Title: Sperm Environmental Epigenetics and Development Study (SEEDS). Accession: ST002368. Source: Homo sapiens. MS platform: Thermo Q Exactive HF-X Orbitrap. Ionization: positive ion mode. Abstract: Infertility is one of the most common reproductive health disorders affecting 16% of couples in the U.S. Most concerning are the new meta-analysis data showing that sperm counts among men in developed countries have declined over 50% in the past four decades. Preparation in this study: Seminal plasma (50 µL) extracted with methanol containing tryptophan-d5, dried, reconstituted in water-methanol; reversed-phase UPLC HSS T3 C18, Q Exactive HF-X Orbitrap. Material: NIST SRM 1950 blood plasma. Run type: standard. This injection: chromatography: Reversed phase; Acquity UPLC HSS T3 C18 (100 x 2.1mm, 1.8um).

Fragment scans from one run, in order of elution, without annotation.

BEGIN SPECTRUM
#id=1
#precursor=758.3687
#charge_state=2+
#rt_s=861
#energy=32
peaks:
291.805,1181
303.804,810
307.805,804
397.905,760
405.876,1778
435.922,1379
437.919,1462
439.916,4567
453.928,1304
584.914,1800
594.896,1977
596.899,3405
598.892,9999
599.894,2448
612.903,2851
743.875,950
753.854,851
755.864,1482
771.862,1255
916.839,2484
917.836,1474
918.837,1059
END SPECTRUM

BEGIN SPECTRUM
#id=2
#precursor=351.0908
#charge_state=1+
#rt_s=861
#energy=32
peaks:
80.948,408
84.938,344
139.017,309
164.922,285
184.864,307
202.875,1835
203.882,489
216.105,338
218.869,2727
220.883,2180
230.870,403
258.861,313
272.982,328
274.980,757
304.942,2386
307.225,426
319.149,366
322.956,3264
336.946,386
337.135,377
340.966,334
351.091,9999
END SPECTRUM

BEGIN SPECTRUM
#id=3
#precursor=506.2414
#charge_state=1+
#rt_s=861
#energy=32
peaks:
62.723,6369
75.270,6470
80.948,9999
211.179,7711
241.518,7832
END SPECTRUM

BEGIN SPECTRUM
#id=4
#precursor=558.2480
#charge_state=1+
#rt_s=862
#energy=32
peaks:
70.065,442
142.939,9999
204.098,517
212.165,254
417.143,311
438.299,4328
460.289,504
END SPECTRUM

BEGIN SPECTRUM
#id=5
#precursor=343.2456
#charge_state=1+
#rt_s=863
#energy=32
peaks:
57.070,237
283.263,2895
284.266,9999
343.244,4331
END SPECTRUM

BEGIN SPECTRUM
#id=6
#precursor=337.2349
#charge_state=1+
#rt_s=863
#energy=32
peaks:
67.934,1387
80.947,1407
139.073,1277
190.872,2306
201.862,1646
202.873,6428
203.876,2247
208.881,2657
216.886,1116
218.868,9999
219.872,1678
220.884,6057
221.881,1126
230.861,1414
242.901,1267
244.885,1245
258.860,2284
290.954,3386
302.779,1067
308.897,3125
308.965,3652
322.916,1945
END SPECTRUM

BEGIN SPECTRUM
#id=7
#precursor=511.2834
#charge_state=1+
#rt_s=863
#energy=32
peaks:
80.948,220
142.939,9999
511.287,372
END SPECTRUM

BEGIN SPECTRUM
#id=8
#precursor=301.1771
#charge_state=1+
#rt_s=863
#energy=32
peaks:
245.078,9999
END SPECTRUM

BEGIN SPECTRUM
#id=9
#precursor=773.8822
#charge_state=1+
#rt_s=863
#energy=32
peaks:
76.955,4487
130.931,4265
307.806,4148
308.811,5942
405.874,5761
439.915,8905
598.872,9999
720.358,5878
END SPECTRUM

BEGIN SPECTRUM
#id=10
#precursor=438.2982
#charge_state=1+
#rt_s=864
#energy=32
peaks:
80.948,566
148.004,407
203.879,586
292.043,563
302.815,502
427.279,488
438.302,9999
END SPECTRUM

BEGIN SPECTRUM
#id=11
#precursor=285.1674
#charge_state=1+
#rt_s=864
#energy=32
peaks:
57.070,176
80.948,187
81.088,170
84.960,770
95.085,176
109.100,130
123.118,111
155.032,3479
168.122,132
173.042,3847
187.058,222
225.172,114
229.105,2561
238.876,241
247.115,218
256.885,395
258.876,251
285.168,9999
END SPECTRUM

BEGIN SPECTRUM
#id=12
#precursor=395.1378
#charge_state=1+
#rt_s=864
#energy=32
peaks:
80.948,281
84.960,406
131.038,1490
149.049,482
160.991,537
179.000,723
197.013,405
217.055,575
235.065,5058
253.075,5507
261.043,937
267.089,280
271.086,662
279.054,8700
293.072,622
297.065,7675
297.141,292
307.049,308
311.081,629
335.284,765
363.111,9999
381.121,2125
END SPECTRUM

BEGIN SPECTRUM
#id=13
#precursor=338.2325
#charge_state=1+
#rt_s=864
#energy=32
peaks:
55.046,786
60.081,9999
80.948,732
120.876,871
202.873,2240
203.875,1576
218.868,1725
219.871,1830
220.883,2776
221.883,997
304.943,1661
306.234,1022
309.974,857
310.934,1590
322.953,2066
328.945,1252
338.231,6157
END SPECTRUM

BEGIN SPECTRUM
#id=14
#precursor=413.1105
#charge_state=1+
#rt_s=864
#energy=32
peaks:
91.054,5743
105.034,1340
131.000,5568
151.005,790
171.005,706
181.018,766
189.017,1018
196.974,1679
206.995,2649
214.985,1903
222.955,714
225.006,1200
233.011,914
235.026,9999
251.023,1306
253.039,2735
263.061,1114
291.088,4920
301.141,4147
335.081,1394
367.053,743
381.086,2977
END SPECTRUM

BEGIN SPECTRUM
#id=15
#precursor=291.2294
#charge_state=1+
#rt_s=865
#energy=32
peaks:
51.940,971
72.937,1454
84.937,895
84.960,987
131.000,2778
164.921,955
176.079,1423
202.872,2173
206.869,967
206.992,1172
208.884,2025
214.982,1034
218.867,7695
219.874,1171
220.885,2744
235.026,4311
249.183,3840
259.117,2064
262.825,1473
263.829,1001
276.942,1869
291.226,9999
END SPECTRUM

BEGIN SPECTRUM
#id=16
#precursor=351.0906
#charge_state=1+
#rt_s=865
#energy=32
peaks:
62.060,351
67.935,363
80.947,395
84.880,325
84.938,317
139.017,326
201.864,410
202.874,2375
203.878,423
218.869,2749
220.885,2369
230.868,433
234.903,316
258.866,455
274.980,583
302.768,511
304.944,2551
307.220,414
322.955,3615
333.276,311
336.939,416
351.091,9999
END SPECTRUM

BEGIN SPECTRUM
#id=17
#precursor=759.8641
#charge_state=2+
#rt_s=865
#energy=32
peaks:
291.808,657
297.815,521
307.803,658
377.880,529
397.906,868
405.872,1122
435.919,1023
437.919,853
439.916,4008
440.918,771
453.927,1123
538.869,581
584.900,745
596.899,1628
597.898,855
598.891,9999
599.894,2917
600.896,788
612.882,823
757.868,2627
761.851,539
920.834,704
END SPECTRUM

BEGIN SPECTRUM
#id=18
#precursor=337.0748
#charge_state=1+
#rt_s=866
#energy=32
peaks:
67.936,883
95.026,874
190.875,2197
200.860,1074
201.867,1490
202.874,5200
203.879,1312
208.885,2255
216.892,1196
218.868,9999
219.876,967
220.884,5924
230.866,1103
258.863,2269
290.967,4121
308.898,1570
308.982,4036
322.932,2945
END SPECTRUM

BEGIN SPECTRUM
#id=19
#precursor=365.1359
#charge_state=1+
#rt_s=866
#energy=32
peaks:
80.948,951
84.959,580
89.060,757
187.853,548
202.873,1886
218.869,3393
220.885,1063
302.793,584
318.923,1413
333.160,512
336.931,5790
337.927,517
347.127,510
365.137,9999
END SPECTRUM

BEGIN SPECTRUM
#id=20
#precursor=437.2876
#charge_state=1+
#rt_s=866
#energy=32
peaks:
71.987,7129
80.948,9999
142.015,7954
271.942,7791
END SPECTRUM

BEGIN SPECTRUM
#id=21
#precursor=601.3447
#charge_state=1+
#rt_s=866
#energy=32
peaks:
80.948,2370
136.921,7216
154.933,8412
172.943,4179
455.315,2257
523.274,9999
END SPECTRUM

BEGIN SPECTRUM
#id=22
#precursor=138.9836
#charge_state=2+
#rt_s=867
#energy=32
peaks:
82.839,9999
102.267,9545
END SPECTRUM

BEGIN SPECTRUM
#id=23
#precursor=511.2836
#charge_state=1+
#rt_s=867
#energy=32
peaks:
142.939,9999
511.283,390
END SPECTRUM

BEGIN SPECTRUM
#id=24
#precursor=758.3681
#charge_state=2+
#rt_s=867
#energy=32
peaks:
291.807,1119
303.809,882
307.805,1065
397.903,1074
405.873,1115
435.921,1249
437.922,1300
439.914,3808
453.929,1317
467.915,838
584.900,1211
594.895,1827
596.897,3945
597.896,937
598.891,9999
599.893,2915
612.906,2280
743.877,1052
755.862,1246
771.869,1131
916.843,2265
917.856,1741
END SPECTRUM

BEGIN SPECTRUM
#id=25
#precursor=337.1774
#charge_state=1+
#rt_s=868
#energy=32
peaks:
80.948,391
102.950,373
125.021,428
201.867,492
202.874,2345
203.878,449
208.885,906
216.890,554
218.868,4273
219.872,830
220.884,2138
221.884,488
230.870,796
234.898,532
242.904,483
258.864,1024
290.970,1859
304.944,537
308.897,852
308.980,2005
322.911,620
337.174,9999
END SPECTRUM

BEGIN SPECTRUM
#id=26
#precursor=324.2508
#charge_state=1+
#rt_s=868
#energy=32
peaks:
80.948,880
102.948,474
191.877,583
202.874,2683
208.882,804
209.884,989
218.869,1661
219.872,1027
220.884,2783
221.885,641
278.944,1188
290.962,771
296.953,1867
308.973,1207
309.936,1243
314.964,1249
324.254,9999
END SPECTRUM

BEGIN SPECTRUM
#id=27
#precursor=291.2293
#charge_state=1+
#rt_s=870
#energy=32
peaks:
51.941,500
72.938,559
80.087,419
84.938,503
124.112,500
164.921,1095
176.082,629
201.863,613
202.872,952
208.884,1302
218.868,3806
219.874,1036
220.884,1561
236.878,590
245.189,964
249.185,1662
259.114,981
262.831,901
263.096,599
264.314,570
276.946,714
291.227,9999
END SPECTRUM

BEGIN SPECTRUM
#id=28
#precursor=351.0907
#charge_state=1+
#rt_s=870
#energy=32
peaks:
65.939,270
67.935,300
80.948,405
84.959,239
201.865,453
202.874,2514
203.878,301
216.890,417
218.869,2673
219.177,426
219.873,333
220.885,2236
221.885,285
230.868,378
272.980,381
274.980,617
304.942,2196
319.110,244
319.221,462
322.955,3647
336.935,346
351.092,9999
END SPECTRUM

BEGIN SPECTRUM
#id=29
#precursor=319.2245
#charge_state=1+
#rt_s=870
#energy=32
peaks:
51.940,754
67.935,1352
80.948,553
84.938,1354
84.959,641
91.054,914
102.948,729
144.996,465
193.056,472
201.865,1335
202.873,6464
203.877,1467
216.889,1205
218.868,6703
219.877,2016
220.884,9999
221.881,945
230.867,819
234.899,1333
242.907,611
304.941,3183
305.949,485
END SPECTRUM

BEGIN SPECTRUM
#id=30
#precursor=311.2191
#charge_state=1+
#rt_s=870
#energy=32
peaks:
67.054,138
73.047,214
80.948,324
82.944,158
83.085,126
84.959,173
96.937,129
202.875,150
208.883,263
225.043,341
241.037,190
275.199,320
282.852,128
296.914,265
311.218,9999
END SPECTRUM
